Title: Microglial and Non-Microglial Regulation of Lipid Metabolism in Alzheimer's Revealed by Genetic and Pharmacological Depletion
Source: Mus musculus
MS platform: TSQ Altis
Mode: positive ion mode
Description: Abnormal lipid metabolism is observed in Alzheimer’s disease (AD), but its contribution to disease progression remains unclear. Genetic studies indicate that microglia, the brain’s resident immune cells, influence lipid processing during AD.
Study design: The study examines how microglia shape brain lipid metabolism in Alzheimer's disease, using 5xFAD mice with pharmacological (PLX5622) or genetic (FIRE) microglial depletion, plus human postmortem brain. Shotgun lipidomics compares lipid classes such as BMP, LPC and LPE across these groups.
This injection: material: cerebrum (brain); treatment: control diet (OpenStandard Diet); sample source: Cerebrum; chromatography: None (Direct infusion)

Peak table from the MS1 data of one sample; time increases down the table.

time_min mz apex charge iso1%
5.32 933.2 1.4e5 - -
5.33 666.1 1.2e5 - -
5.37 656.6 1.5e5 - -
5.37 609.9 1.4e5 - -
5.40 636.1 1.2e5 - -
5.41 936.2 1.5e5 - -
5.44 950.1 1.4e5 - -
5.45 940.2 1.5e5 - -
5.52 625.9 1.4e5 - -
5.52 873.1 1.3e5 - -
5.58 907.0 1.5e5 - -
5.69 643.1 1.4e5 - -
5.77 619.9 1.5e5 - -
5.78 981.2 1.3e5 - -
6.09 663.8 1.4e5 - -
6.09 607.9 1.4e5 - -
6.19 610.0 1.4e5 - -
6.29 608.1 1.5e5 - -
6.41 624.1 1.2e5 - -
6.59 927.1 1.3e5 - -
6.60 607.8 1.3e5 - -
6.61 711.9 1.4e5 - -
6.63 608.8 1.4e5 - -
6.71 939.0 1.0e5 - -
